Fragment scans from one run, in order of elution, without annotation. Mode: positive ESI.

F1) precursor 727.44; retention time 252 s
710.4028[8.22]
709.3568[100.00]
695.1596[5.05]
667.3261[32.08]
657.3325[26.78]
649.4424[5.35]
640.5316[4.70]
639.3204[94.24]
635.2736[14.29]
621.3136[22.14]
579.4010[52.69]
561.4437[15.80]
545.2407[4.63]
501.3758[7.74]
487.3331[9.25]
469.2314[5.22]
441.2711[6.62]
431.2365[12.21]
427.2250[9.55]
409.1302[6.92]
393.3139[5.04]
353.2373[6.73]

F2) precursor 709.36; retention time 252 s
691.5104[38.21]
690.5132[15.48]
663.4678[12.15]
653.4654[12.42]
649.4420[22.35]
639.3163[12.62]
621.2694[100.00]
617.5252[17.48]
562.5985[6.30]
561.4374[26.32]
523.3672[6.34]
505.4612[13.49]
501.3393[9.44]
483.3576[6.54]
377.3829[7.29]
371.2322[7.32]
353.2115[6.87]
317.1949[8.25]
297.3117[10.85]
275.2017[10.41]
272.8459[8.28]
237.2740[7.03]

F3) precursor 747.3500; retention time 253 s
729.3278[18.13]
728.3333[100.00]
727.4195[49.27]
710.3323[30.18]
668.4035[19.76]
658.3224[19.31]
654.2808[26.54]
640.3547[46.02]
639.4984[24.85]
622.4019[13.85]
598.3468[12.94]
580.3376[63.92]
579.3719[17.77]
567.2007[79.15]
566.3419[11.55]
562.4031[16.22]
549.5481[20.68]
491.2200[12.68]
339.2866[37.04]
313.3293[25.20]
311.2856[15.34]
285.2000[38.35]

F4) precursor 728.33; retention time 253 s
710.4398[100.00]
709.4017[61.72]
668.4009[29.71]
667.2806[14.28]
658.3420[9.97]
650.4144[15.47]
640.5021[60.30]
639.3884[72.02]
636.4471[18.10]
635.3946[23.54]
622.4308[18.30]
621.3687[13.20]
580.5278[36.57]
579.5255[21.92]
562.4341[20.67]
561.3867[18.81]
543.2787[10.43]
524.2823[12.43]
439.1274[7.58]
428.4267[8.46]
427.2574[11.17]
353.2397[9.08]

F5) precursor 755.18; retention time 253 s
738.3514[5.10]
737.3793[100.00]
695.4686[35.74]
677.4501[5.04]
663.4997[17.20]
657.3928[30.71]
639.3136[96.34]
621.3871[22.01]
597.3964[9.80]
579.3685[59.72]
561.3771[16.80]
543.4034[8.53]
529.2845[9.63]
501.3141[8.22]
469.3674[6.77]
441.1333[6.49]
431.4222[7.19]
427.2917[8.05]
409.2038[5.40]
373.1984[5.36]
371.2876[5.28]
353.3853[6.48]

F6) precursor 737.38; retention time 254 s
719.4573[17.87]
709.5209[10.79]
677.4163[40.89]
667.3896[5.90]
645.2610[19.21]
639.4677[7.92]
621.3807[100.00]
611.4645[5.97]
603.6425[11.25]
561.4122[45.78]
552.3915[6.28]
529.5761[9.07]
523.3957[7.15]
469.3204[8.87]
439.2734[8.98]
431.2242[14.21]
409.3111[13.77]
353.1569[6.33]
345.2406[12.05]
320.2966[6.82]
313.1826[7.65]
259.2988[6.08]

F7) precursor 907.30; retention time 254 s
889.2264[38.92]
879.4651[5.79]
878.5866[2.07]
877.4806[2.11]
629.1682[88.18]
628.2358[59.96]
627.2060[100.00]
611.2421[71.04]
597.2382[20.76]
596.2320[3.21]
595.1951[6.71]
569.2318[10.94]
568.3017[2.40]
567.2730[2.22]

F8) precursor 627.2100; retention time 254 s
600.2119[4.86]
599.1871[8.91]
596.2236[10.83]
595.1202[24.87]
578.2422[9.42]
577.1899[2.57]
568.1832[45.07]
567.2068[100.00]
566.3195[5.26]
552.2454[2.49]
551.2542[3.22]
540.2689[2.27]
539.1557[5.36]
495.1846[2.53]

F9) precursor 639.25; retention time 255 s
621.3782[32.10]
620.2674[9.51]
607.1847[3.80]
603.4180[5.44]
581.3282[4.15]
580.3646[13.71]
579.3763[100.00]
561.2950[8.57]
547.3652[5.94]
543.3792[4.12]
523.2885[5.15]
505.3550[4.46]
487.3027[4.03]
469.2941[9.42]
457.4161[4.74]
431.3499[6.70]
413.3344[4.14]
409.2242[6.43]
375.1437[4.86]
371.3121[3.93]
353.2941[5.13]
327.3126[3.77]

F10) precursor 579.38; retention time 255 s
562.6147[41.75]
561.4734[54.05]
547.5308[23.00]
538.4904[27.76]
523.5664[31.96]
521.3320[35.23]
511.2233[24.28]
505.1811[53.96]
443.8322[24.91]
435.3214[32.62]
427.3844[21.95]
409.3180[80.03]
381.2834[37.60]
369.2404[45.95]
359.3723[34.28]
355.2250[23.82]
353.3962[100.00]
315.1420[23.71]
296.0942[43.58]
295.2745[24.98]
288.0900[22.71]
272.0012[32.54]

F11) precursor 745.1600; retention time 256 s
727.3467[100.00]
726.7339[10.15]
709.4265[37.74]
667.3404[27.27]
657.3843[19.31]
653.3517[40.01]
649.3447[6.96]
639.3285[61.13]
621.3326[15.14]
597.4127[24.78]
579.4219[68.12]
565.1716[10.62]
561.4452[20.69]
547.3675[13.53]
487.3444[13.57]
469.3339[7.61]
441.2720[10.29]
431.2528[7.40]
427.3528[12.77]
409.1711[11.36]
371.2556[11.76]
285.2294[7.50]

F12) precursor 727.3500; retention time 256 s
709.3227[100.00]
667.3816[32.50]
649.2620[6.98]
639.3392[60.50]
635.4159[19.23]
621.3646[18.32]
579.4716[37.96]
561.3382[22.53]
547.4208[5.26]
523.3746[4.81]
499.2629[5.81]
487.2835[6.87]
469.0177[4.42]
441.3145[4.55]
423.2440[4.56]
409.1932[5.70]
381.3654[5.18]
377.2710[12.20]
373.0591[6.46]
311.2968[4.78]
301.1833[7.68]
221.2047[4.57]

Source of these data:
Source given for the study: Uncultured marine microbial community
Mass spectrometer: LTQ
Method: positive ionization, LTQ
Material: marine particulate organic matter
Extract: intact polar lipids
Setting: water column depth 140 m
Title: Intact Polar Lipids from Marine Particulate Org Surface
